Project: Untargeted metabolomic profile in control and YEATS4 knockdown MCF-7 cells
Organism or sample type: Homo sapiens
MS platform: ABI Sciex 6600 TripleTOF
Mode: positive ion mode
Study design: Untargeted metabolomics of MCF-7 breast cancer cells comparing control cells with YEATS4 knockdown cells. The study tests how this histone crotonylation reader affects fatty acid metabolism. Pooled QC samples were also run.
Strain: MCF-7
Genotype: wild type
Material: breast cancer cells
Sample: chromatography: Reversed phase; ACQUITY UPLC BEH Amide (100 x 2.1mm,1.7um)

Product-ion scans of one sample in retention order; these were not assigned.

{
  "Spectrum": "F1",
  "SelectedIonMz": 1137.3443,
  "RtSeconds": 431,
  "moz": [272.170, 273.175, 470.246, 488.259, 497.284, 498.300, 568.330, 569.335, 570.352, 700.387, 1131.217, 1131.354, 1131.496, 1131.633, 1134.050, 1134.201, 1134.353, 1137.351],
  "rel": [126, 45, 76, 104, 102, 45, 103, 61, 45, 45, 61, 61, 61, 61, 45, 45, 61, 999]
}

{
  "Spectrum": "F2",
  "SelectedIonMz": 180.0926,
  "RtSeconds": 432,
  "moz": [41.042, 43.055, 45.035, 56.053, 56.967, 57.071, 69.034, 84.073, 85.033, 89.062, 91.006, 97.033, 103.061, 121.094, 128.040, 134.104, 136.090, 151.072],
  "rel": [214, 214, 999, 250, 749, 250, 250, 250, 250, 250, 250, 500, 250, 250, 250, 500, 250, 250]
}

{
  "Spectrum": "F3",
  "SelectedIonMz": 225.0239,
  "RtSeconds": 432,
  "moz": [44.051, 55.053, 70.067, 82.066, 82.996, 88.024, 89.025, 90.021, 96.085, 98.985, 101.012, 105.033, 113.112, 122.098, 134.029, 136.026, 139.127, 208.190],
  "rel": [82, 27, 110, 55, 55, 202, 55, 999, 533, 55, 55, 55, 55, 55, 55, 220, 137, 55]
}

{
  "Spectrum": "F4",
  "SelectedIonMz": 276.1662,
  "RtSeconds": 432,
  "moz": [44.049, 55.079, 70.071, 72.083, 74.010, 75.877, 76.028, 84.086, 85.086, 90.025, 101.113, 102.058, 111.100, 129.104, 130.090, 147.115, 157.103, 259.151],
  "rel": [47, 47, 47, 47, 47, 47, 47, 999, 190, 47, 142, 237, 95, 328, 713, 237, 190, 95]
}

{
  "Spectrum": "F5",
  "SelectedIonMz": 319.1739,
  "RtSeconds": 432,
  "moz": [70.067, 84.082, 85.041, 98.063, 108.046, 126.060, 127.054, 129.103, 130.093, 141.001, 145.062, 147.115, 150.065, 168.070, 186.127, 204.148, 206.030, 248.040],
  "rel": [105, 999, 105, 105, 105, 491, 210, 575, 274, 210, 158, 263, 263, 326, 210, 263, 600, 263]
}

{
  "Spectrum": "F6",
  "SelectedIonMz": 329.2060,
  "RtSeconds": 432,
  "moz": [60.058, 70.067, 98.987, 110.076, 112.086, 114.107, 116.071, 126.060, 127.089, 130.104, 140.080, 155.082, 158.102, 166.128, 175.122, 255.160, 312.187, 329.204],
  "rel": [162, 525, 999, 81, 122, 81, 81, 81, 347, 81, 81, 122, 81, 81, 372, 162, 162, 348]
}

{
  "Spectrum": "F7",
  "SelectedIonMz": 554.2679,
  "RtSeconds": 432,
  "moz": [70.068, 136.065, 155.091, 170.058, 177.036, 183.142, 195.122, 210.101, 213.130, 227.071, 231.055, 236.219, 238.097, 245.068, 255.153, 310.191, 385.144, 439.197],
  "rel": [128, 85, 43, 43, 43, 43, 43, 43, 339, 43, 43, 43, 43, 43, 85, 999, 85, 128]
}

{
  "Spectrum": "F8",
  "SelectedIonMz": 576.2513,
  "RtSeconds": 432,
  "moz": [72.056, 77.959, 130.059, 136.064, 142.942, 182.147, 184.818, 187.001, 212.077, 213.130, 235.895, 245.849, 264.836, 267.052, 332.171, 479.252, 514.132, 576.257],
  "rel": [46, 46, 46, 46, 46, 46, 46, 46, 46, 46, 46, 46, 46, 46, 722, 92, 92, 999]
}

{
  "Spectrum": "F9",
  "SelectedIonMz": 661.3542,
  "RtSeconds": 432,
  "moz": [70.066, 91.944, 97.031, 107.145, 116.056, 123.056, 126.869, 136.070, 191.933, 202.165, 204.094, 247.105, 348.097, 400.064, 415.040, 428.062, 539.088, 576.250],
  "rel": [200, 200, 400, 200, 200, 999, 200, 599, 200, 200, 400, 599, 599, 400, 400, 599, 400, 799]
}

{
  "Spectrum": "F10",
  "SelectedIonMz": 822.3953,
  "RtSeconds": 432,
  "moz": [52.987, 58.923, 86.105, 101.061, 120.157, 135.820, 157.124, 171.218, 196.093, 206.103, 215.008, 247.091, 277.840, 301.918, 334.889, 348.055, 661.344, 822.396],
  "rel": [30, 30, 30, 30, 30, 30, 30, 30, 30, 30, 30, 30, 30, 30, 30, 30, 119, 999]
}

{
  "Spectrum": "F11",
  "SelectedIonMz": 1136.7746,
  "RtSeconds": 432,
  "moz": [272.170, 470.240, 471.246, 488.250, 497.297, 498.284, 568.333, 569.322, 699.402, 700.387, 822.380, 927.505, 1134.197, 1134.343, 1134.481, 1134.618, 1134.784, 1136.759],
  "rel": [326, 165, 110, 165, 276, 110, 512, 165, 110, 110, 297, 110, 165, 605, 399, 627, 165, 999]
}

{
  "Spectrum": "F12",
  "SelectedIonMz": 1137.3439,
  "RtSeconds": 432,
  "moz": [270.117, 272.172, 371.171, 470.234, 471.246, 488.253, 489.250, 497.306, 568.336, 569.322, 913.515, 1134.339, 1134.509, 1134.637, 1134.788, 1134.930, 1135.049, 1137.342],
  "rel": [37, 79, 25, 49, 25, 25, 25, 25, 49, 37, 25, 37, 37, 37, 37, 49, 49, 999]
}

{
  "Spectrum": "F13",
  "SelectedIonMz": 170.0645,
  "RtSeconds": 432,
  "moz": [44.051, 56.051, 57.059, 68.052, 70.067, 72.083, 81.045, 83.062, 95.063, 96.073, 97.078, 109.077, 124.091],
  "rel": [33, 18, 18, 13, 103, 999, 30, 74, 20, 58, 16, 33, 122]
}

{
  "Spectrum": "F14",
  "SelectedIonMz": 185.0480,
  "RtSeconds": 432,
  "moz": [43.021, 44.050, 45.039, 46.039, 56.052, 57.052, 60.073, 70.067, 72.084, 84.003, 87.102, 96.072, 98.987, 102.970, 109.085, 124.094, 125.005, 126.005],
  "rel": [62, 124, 62, 124, 124, 62, 62, 186, 999, 124, 564, 186, 469, 186, 124, 186, 435, 186]
}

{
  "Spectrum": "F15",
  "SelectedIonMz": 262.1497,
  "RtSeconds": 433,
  "moz": [60.085, 71.076, 78.989, 84.082, 85.030, 86.099, 88.040, 98.986, 129.111, 130.095, 139.095, 142.031, 158.098, 158.951, 166.959, 171.975, 184.973, 202.989],
  "rel": [32, 48, 32, 999, 32, 160, 32, 80, 32, 32, 32, 32, 32, 32, 32, 32, 386, 32]
}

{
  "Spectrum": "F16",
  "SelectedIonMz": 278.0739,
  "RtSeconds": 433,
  "moz": [43.019, 57.034, 58.067, 61.031, 69.035, 71.051, 81.036, 84.084, 85.029, 87.048, 91.040, 97.033, 98.986, 102.058, 109.033, 116.014, 127.043, 145.052],
  "rel": [14, 14, 14, 28, 40, 36, 28, 28, 400, 42, 28, 186, 999, 28, 46, 48, 131, 58]
}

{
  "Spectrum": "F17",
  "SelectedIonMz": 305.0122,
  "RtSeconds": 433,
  "moz": [46.065, 62.964, 72.084, 88.044, 97.031, 98.985, 110.081, 124.944, 129.104, 130.056, 142.950, 150.059, 170.064, 226.111, 243.135, 244.118, 270.099, 287.006],
  "rel": [74, 74, 149, 149, 149, 371, 149, 223, 149, 149, 999, 223, 149, 149, 149, 149, 149, 149]
}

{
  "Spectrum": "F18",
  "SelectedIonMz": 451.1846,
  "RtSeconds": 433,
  "moz": [55.949, 84.047, 88.041, 116.074, 126.058, 133.063, 136.072, 137.057, 138.058, 142.950, 153.107, 156.081, 168.077, 186.077, 204.096, 231.080, 248.098, 337.391],
  "rel": [84, 168, 84, 84, 999, 84, 168, 84, 84, 84, 168, 168, 168, 168, 420, 252, 336, 168]
}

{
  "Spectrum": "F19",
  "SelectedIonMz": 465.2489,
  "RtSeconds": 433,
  "moz": [60.046, 70.063, 72.072, 73.049, 96.105, 118.092, 126.058, 144.072, 148.072, 186.083, 204.098, 244.155, 245.134, 262.164, 302.920, 345.200, 447.245, 465.249],
  "rel": [43, 43, 43, 43, 43, 86, 86, 129, 86, 172, 86, 129, 86, 822, 86, 86, 86, 999]
}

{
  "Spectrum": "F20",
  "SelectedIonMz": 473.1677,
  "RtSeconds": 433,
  "moz": [89.053, 110.081, 123.056, 129.103, 142.041, 143.043, 182.054, 184.076, 186.127, 226.079, 243.102, 253.054, 262.157, 270.083, 311.986, 353.118, 358.143, 465.258],
  "rel": [103, 103, 923, 103, 103, 206, 103, 103, 103, 309, 917, 309, 309, 206, 206, 309, 999, 206]
}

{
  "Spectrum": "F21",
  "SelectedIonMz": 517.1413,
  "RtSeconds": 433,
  "moz": [72.084, 85.866, 98.973, 123.058, 129.106, 136.065, 170.062, 217.121, 243.105, 250.101, 254.148, 262.870, 278.844, 348.086, 358.119, 389.126, 403.433, 473.183],
  "rel": [39, 19, 19, 19, 19, 813, 286, 19, 19, 19, 19, 19, 19, 999, 39, 39, 39, 58]
}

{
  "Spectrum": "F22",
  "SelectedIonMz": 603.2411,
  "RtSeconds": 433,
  "moz": [73.010, 130.053, 147.085, 170.066, 195.059, 208.060, 214.077, 223.744, 259.117, 273.119, 284.061, 291.133, 327.134, 348.092, 374.164, 405.168, 585.236, 603.238],
  "rel": [160, 160, 319, 319, 160, 160, 160, 160, 319, 638, 319, 319, 999, 479, 319, 319, 319, 927]
}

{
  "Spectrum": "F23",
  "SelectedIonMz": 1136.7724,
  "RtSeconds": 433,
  "moz": [272.172, 470.240, 488.247, 497.297, 498.306, 568.330, 569.349, 570.332, 585.208, 603.366, 699.391, 928.503, 1131.770, 1134.188, 1134.344, 1134.505, 1134.618, 1136.778],
  "rel": [453, 138, 277, 277, 138, 415, 138, 138, 138, 138, 207, 138, 138, 138, 207, 138, 277, 999]
}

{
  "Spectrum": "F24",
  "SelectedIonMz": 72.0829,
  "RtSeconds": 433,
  "moz": [42.037, 42.982, 44.053, 49.056, 54.587, 54.901, 55.366, 55.826, 56.050, 56.669, 57.061, 57.507, 57.675, 58.107, 58.593, 59.636, 69.844, 72.084],
  "rel": [999, 285, 285, 285, 285, 285, 285, 333, 285, 285, 333, 285, 333, 285, 285, 333, 333, 333]
}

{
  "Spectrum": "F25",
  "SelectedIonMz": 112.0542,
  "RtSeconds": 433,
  "moz": [40.022, 41.040, 42.035, 43.027, 46.937, 48.063, 50.016, 51.003, 52.020, 67.031, 68.015, 69.046, 70.042, 82.053, 83.063, 94.049, 95.029, 112.053],
  "rel": [143, 61, 214, 61, 61, 61, 61, 61, 143, 214, 214, 143, 143, 143, 71, 143, 999, 214]
}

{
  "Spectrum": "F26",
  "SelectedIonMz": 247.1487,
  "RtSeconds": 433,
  "moz": [41.039, 43.018, 44.051, 56.051, 70.068, 84.046, 94.065, 115.094, 116.071, 119.041, 121.081, 132.082, 136.067, 148.068, 149.074, 202.123, 204.176, 218.075],
  "rel": [18, 18, 35, 35, 354, 53, 53, 35, 89, 35, 53, 35, 999, 89, 124, 53, 35, 35]
}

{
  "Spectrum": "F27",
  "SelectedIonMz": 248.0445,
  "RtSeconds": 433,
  "moz": [42.036, 44.052, 45.036, 56.047, 57.033, 70.069, 71.070, 72.083, 73.032, 80.046, 84.046, 97.030, 98.992, 132.048, 133.912, 136.064, 137.062, 150.055],
  "rel": [10, 31, 10, 10, 10, 42, 21, 999, 10, 10, 10, 42, 21, 21, 21, 52, 42, 21]
}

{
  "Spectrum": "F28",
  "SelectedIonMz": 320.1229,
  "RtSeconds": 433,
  "moz": [70.068, 71.061, 72.083, 83.086, 84.044, 85.050, 102.056, 145.960, 148.061, 162.943, 173.064, 177.955, 181.066, 189.026, 191.978, 217.987, 235.011, 272.945],
  "rel": [174, 174, 697, 348, 348, 174, 348, 999, 348, 348, 348, 522, 348, 348, 348, 348, 348, 348]
}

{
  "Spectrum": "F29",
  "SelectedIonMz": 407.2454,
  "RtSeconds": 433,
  "moz": [69.013, 70.068, 95.027, 97.031, 98.061, 112.053, 120.987, 123.066, 126.063, 129.103, 130.051, 138.923, 146.935, 147.119, 148.065, 195.110, 213.130, 310.194],
  "rel": [24, 49, 49, 49, 49, 999, 49, 24, 24, 24, 49, 24, 24, 49, 24, 73, 49, 97]
}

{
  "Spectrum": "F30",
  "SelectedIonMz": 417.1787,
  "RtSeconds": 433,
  "moz": [70.068, 72.084, 92.908, 95.990, 98.068, 102.045, 110.060, 127.095, 129.109, 134.048, 153.992, 155.089, 156.069, 157.960, 171.953, 187.077, 284.135, 400.224],
  "rel": [999, 400, 200, 200, 200, 200, 200, 400, 400, 200, 200, 799, 200, 200, 200, 599, 599, 400]
}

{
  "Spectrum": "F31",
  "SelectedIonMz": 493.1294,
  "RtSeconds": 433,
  "moz": [72.086, 112.055, 127.061, 136.067, 143.011, 159.025, 170.062, 186.062, 187.878, 205.915, 243.153, 247.080, 284.120, 288.957, 324.070, 360.100, 383.700, 387.132],
  "rel": [268, 668, 67, 67, 67, 67, 999, 67, 67, 67, 67, 67, 134, 134, 67, 67, 67, 67]
}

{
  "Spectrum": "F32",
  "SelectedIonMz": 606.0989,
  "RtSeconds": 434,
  "moz": [100.061, 112.052, 119.018, 134.027, 136.069, 138.928, 170.064, 189.917, 218.263, 231.814, 284.132, 305.015, 309.308, 314.969, 324.182, 346.052, 444.023, 588.081],
  "rel": [66, 66, 66, 66, 66, 66, 131, 66, 66, 66, 131, 66, 66, 66, 66, 999, 131, 197]
}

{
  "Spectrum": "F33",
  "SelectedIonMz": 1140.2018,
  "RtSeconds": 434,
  "moz": [54.032, 78.911, 196.215, 251.781, 298.167, 346.049, 371.168, 388.971, 453.167, 470.252, 482.978, 484.545, 497.299, 535.202, 558.861, 561.818, 883.117, 1140.215],
  "rel": [333, 333, 333, 333, 333, 999, 333, 333, 333, 333, 333, 333, 333, 333, 666, 333, 666, 666]
}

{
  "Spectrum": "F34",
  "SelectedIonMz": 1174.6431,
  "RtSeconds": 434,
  "moz": [205.067, 213.167, 1134.925, 1137.360, 1137.502, 1137.625, 1137.763, 1137.924, 1138.076, 1140.049, 1140.186, 1140.353, 1140.485, 1140.623, 1140.789, 1140.903, 1142.256, 1165.630],
  "rel": [250, 250, 500, 500, 500, 500, 500, 500, 500, 999, 999, 750, 750, 500, 750, 500, 500, 500]
}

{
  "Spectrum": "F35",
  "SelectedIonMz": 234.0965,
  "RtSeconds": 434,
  "moz": [56.052, 78.035, 80.051, 83.036, 84.048, 106.031, 111.050, 112.044, 123.059, 155.080, 217.117],
  "rel": [42, 27, 55, 34, 87, 49, 11, 13, 999, 13, 11]
}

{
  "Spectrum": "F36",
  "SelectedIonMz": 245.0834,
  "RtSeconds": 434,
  "moz": [41.042, 47.013, 53.041, 56.051, 58.981, 70.069, 71.032, 78.037, 80.054, 83.037, 84.048, 102.970, 108.048, 114.041, 123.059, 142.036, 156.013, 184.077],
  "rel": [46, 46, 46, 92, 46, 137, 46, 92, 92, 92, 183, 183, 92, 92, 999, 310, 137, 137]
}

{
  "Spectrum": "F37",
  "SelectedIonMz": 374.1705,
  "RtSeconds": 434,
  "moz": [46.066, 64.982, 70.066, 79.907, 80.977, 84.046, 102.055, 130.055, 136.065, 148.073, 155.087, 199.116, 204.140, 227.107, 241.086, 245.123, 259.101, 277.115],
  "rel": [43, 21, 999, 21, 21, 64, 43, 43, 43, 64, 43, 311, 43, 107, 125, 43, 250, 43]
}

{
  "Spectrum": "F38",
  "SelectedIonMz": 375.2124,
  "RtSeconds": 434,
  "moz": [44.049, 70.068, 71.070, 84.078, 104.031, 112.093, 114.066, 115.088, 119.001, 129.109, 183.129, 199.122, 200.124, 211.118, 228.110, 246.169, 260.107, 287.147],
  "rel": [118, 999, 354, 118, 118, 118, 118, 118, 118, 118, 236, 354, 236, 354, 236, 354, 236, 354]
}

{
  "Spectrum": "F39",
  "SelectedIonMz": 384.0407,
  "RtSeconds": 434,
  "moz": [46.068, 59.025, 78.979, 91.026, 97.028, 102.059, 106.033, 109.029, 112.053, 116.071, 118.980, 123.059, 134.037, 136.067, 143.979, 172.023, 180.979, 270.007],
  "rel": [62, 62, 62, 62, 124, 62, 62, 62, 999, 62, 62, 248, 62, 186, 62, 248, 124, 248]
}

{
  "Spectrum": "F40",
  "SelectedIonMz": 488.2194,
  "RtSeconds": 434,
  "moz": [52.953, 70.066, 102.060, 104.088, 123.061, 127.094, 140.020, 141.013, 148.087, 155.082, 172.021, 187.876, 199.137, 200.059, 214.993, 373.145, 374.177, 391.161],
  "rel": [500, 999, 500, 500, 500, 500, 500, 500, 500, 999, 500, 500, 500, 999, 999, 999, 999, 999]
}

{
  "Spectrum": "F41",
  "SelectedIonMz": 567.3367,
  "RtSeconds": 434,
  "moz": [68.054, 70.066, 129.108, 177.038, 195.120, 213.135, 305.015, 310.189, 337.200, 355.210, 421.101, 434.257, 438.120, 438.294, 452.264, 492.124, 550.144, 567.338],
  "rel": [29, 58, 58, 58, 58, 87, 58, 999, 145, 298, 87, 58, 58, 58, 58, 58, 87, 889]
}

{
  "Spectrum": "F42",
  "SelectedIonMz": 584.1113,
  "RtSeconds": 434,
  "moz": [97.028, 112.053, 112.963, 152.086, 177.041, 208.196, 225.123, 226.073, 227.056, 231.048, 237.201, 310.189, 324.083, 362.028, 405.018, 421.104, 469.247, 567.345],
  "rel": [156, 999, 52, 52, 156, 52, 52, 52, 52, 52, 52, 156, 472, 104, 156, 104, 104, 156]
}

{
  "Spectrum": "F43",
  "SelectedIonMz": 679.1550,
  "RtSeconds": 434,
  "moz": [112.053, 123.059, 136.065, 221.117, 234.090, 235.080, 316.130, 317.130, 332.068, 340.654, 348.078, 387.171, 428.048, 500.090, 539.098, 540.068, 557.095, 662.118],
  "rel": [90, 135, 449, 135, 90, 224, 90, 90, 135, 90, 999, 135, 590, 503, 442, 407, 135, 262]
}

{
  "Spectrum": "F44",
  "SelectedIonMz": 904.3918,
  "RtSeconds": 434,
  "moz": [136.069, 248.135, 274.095, 292.114, 348.081, 366.158, 392.179, 433.201, 451.219, 454.176, 500.077, 516.349, 540.052, 595.294, 613.283, 644.046, 657.256, 904.389],
  "rel": [71, 580, 71, 106, 106, 106, 71, 141, 999, 71, 71, 71, 141, 71, 204, 71, 425, 577]
}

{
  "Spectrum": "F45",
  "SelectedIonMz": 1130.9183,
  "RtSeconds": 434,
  "moz": [204.096, 226.121, 248.131, 272.172, 273.168, 389.184, 451.222, 470.243, 471.249, 481.269, 488.259, 497.281, 498.291, 568.326, 569.345, 613.297, 657.277, 699.380],
  "rel": [230, 345, 230, 832, 230, 230, 460, 693, 230, 230, 575, 963, 345, 999, 345, 230, 230, 230]
}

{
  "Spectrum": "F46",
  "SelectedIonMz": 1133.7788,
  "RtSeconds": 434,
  "moz": [226.136, 270.122, 272.175, 273.175, 288.131, 297.161, 371.163, 470.246, 488.243, 497.290, 498.297, 568.340, 569.339, 927.509, 1131.198, 1131.359, 1131.496, 1131.638],
  "rel": [122, 122, 480, 122, 122, 122, 122, 332, 431, 498, 184, 999, 369, 184, 306, 245, 245, 306]
}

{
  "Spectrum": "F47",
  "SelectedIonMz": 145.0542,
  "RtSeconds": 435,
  "moz": [41.040, 42.995, 43.987, 45.036, 48.943, 53.079, 56.052, 57.034, 59.973, 62.016, 62.932, 64.058, 64.968, 70.066, 71.064, 81.045, 103.959, 131.964],
  "rel": [30, 30, 30, 30, 30, 30, 30, 30, 30, 30, 999, 30, 30, 35, 30, 35, 141, 105]
}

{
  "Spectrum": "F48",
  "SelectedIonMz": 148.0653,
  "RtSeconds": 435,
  "moz": [41.042, 44.906, 45.028, 46.997, 56.049, 57.055, 58.065, 60.002, 62.931, 64.928, 65.035, 74.010, 84.047, 85.050, 88.025, 102.059, 103.040, 106.910],
  "rel": [62, 21, 21, 41, 142, 82, 41, 21, 41, 21, 21, 62, 999, 286, 41, 21, 21, 41]
}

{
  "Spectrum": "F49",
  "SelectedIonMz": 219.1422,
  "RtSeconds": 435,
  "moz": [41.913, 54.986, 56.048, 58.072, 67.055, 70.921, 72.082, 82.067, 84.084, 85.028, 96.069, 98.976, 100.023, 110.067, 118.002, 136.941, 139.084, 146.086],
  "rel": [150, 300, 150, 150, 150, 150, 150, 300, 999, 300, 150, 300, 150, 300, 150, 150, 150, 150]
}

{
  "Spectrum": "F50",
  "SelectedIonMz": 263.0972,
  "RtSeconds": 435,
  "moz": [41.038, 43.019, 58.011, 70.033, 74.027, 78.991, 84.048, 85.085, 88.044, 102.059, 116.041, 134.047, 181.064, 182.056, 185.059, 185.974, 235.091, 245.076],
  "rel": [60, 60, 60, 60, 240, 120, 999, 120, 300, 512, 120, 518, 120, 180, 120, 240, 120, 120]
}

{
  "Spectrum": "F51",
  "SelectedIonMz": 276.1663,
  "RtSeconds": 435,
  "moz": [56.049, 82.064, 84.083, 85.087, 101.111, 102.059, 112.077, 126.060, 129.103, 130.085, 136.038, 147.112, 178.090, 196.099, 234.193, 242.109, 258.148, 259.142],
  "rel": [29, 15, 999, 22, 22, 22, 29, 15, 64, 29, 15, 22, 15, 15, 15, 15, 15, 15]
}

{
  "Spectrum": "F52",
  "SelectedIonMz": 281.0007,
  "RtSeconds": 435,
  "moz": [56.052, 57.993, 60.048, 72.084, 84.047, 99.060, 102.053, 130.055, 133.944, 136.065, 147.955, 148.065, 151.034, 152.074, 179.944, 193.964, 202.059, 277.274],
  "rel": [117, 117, 117, 583, 999, 233, 233, 869, 233, 350, 350, 233, 233, 233, 350, 233, 233, 233]
}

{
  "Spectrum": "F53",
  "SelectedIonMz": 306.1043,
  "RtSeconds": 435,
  "moz": [70.030, 76.041, 84.044, 85.043, 88.041, 102.058, 130.053, 131.054, 136.046, 141.036, 148.065, 159.050, 164.039, 177.043, 185.063, 197.060, 203.075, 228.061],
  "rel": [121, 151, 465, 91, 999, 310, 735, 420, 269, 91, 405, 91, 151, 151, 434, 121, 151, 121]
}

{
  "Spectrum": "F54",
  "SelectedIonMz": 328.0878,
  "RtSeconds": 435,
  "moz": [57.071, 70.066, 72.084, 87.032, 98.986, 102.055, 152.038, 156.030, 156.966, 170.047, 181.026, 185.061, 186.029, 199.040, 203.075, 254.146, 285.083, 311.073],
  "rel": [435, 217, 217, 217, 217, 217, 326, 639, 217, 435, 217, 217, 217, 999, 217, 217, 326, 326]
}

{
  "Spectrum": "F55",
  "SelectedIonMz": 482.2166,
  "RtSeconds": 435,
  "moz": [74.067, 87.059, 88.074, 91.045, 98.943, 104.074, 123.056, 126.060, 133.063, 139.839, 153.065, 157.055, 160.122, 175.083, 182.083, 186.087, 204.094, 336.150],
  "rel": [176, 353, 176, 176, 176, 176, 529, 529, 881, 176, 176, 176, 353, 353, 353, 353, 999, 353]
}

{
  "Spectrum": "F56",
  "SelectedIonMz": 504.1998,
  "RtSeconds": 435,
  "moz": [60.987, 94.938, 97.035, 118.941, 123.059, 127.050, 136.064, 143.182, 179.055, 181.043, 289.098, 295.363, 310.184, 389.176, 407.244, 459.185, 487.182, 504.200],
  "rel": [64, 64, 64, 64, 64, 64, 192, 64, 128, 64, 321, 128, 128, 192, 128, 128, 128, 999]
}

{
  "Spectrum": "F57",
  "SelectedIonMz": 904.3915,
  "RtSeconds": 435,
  "moz": [95.025, 184.015, 186.093, 204.094, 248.133, 292.112, 366.166, 409.428, 433.204, 451.228, 504.206, 595.284, 613.283, 616.796, 653.661, 657.259, 886.370, 904.389],
  "rel": [62, 62, 31, 94, 999, 125, 62, 62, 62, 877, 94, 62, 244, 62, 62, 385, 94, 432]
}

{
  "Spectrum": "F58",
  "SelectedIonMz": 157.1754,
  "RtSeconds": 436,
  "moz": [55.058, 56.051, 57.054, 58.067, 66.036, 67.039, 68.052, 69.057, 79.045, 82.055, 83.060, 84.064, 93.047, 94.052, 96.067, 98.986, 110.079, 111.077],
  "rel": [79, 106, 79, 132, 79, 53, 53, 53, 26, 206, 603, 597, 132, 326, 132, 79, 132, 999]
}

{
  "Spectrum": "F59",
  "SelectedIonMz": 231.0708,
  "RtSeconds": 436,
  "moz": [62.895, 70.067, 80.921, 82.054, 83.074, 84.061, 86.005, 87.978, 94.049, 97.035, 98.994, 103.992, 111.078, 116.071, 120.871, 125.951, 129.106, 132.159],
  "rel": [250, 999, 250, 250, 250, 250, 250, 250, 250, 250, 250, 250, 749, 500, 250, 250, 500, 250]
}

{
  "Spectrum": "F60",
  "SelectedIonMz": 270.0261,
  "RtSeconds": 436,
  "moz": [44.959, 57.069, 72.081, 109.076, 110.073, 121.104, 133.103, 134.029, 136.060, 138.099, 140.959, 154.049, 175.132, 191.072, 193.129, 197.102, 210.123, 239.111],
  "rel": [200, 400, 999, 200, 400, 200, 200, 200, 200, 200, 200, 200, 200, 200, 200, 200, 400, 400]
}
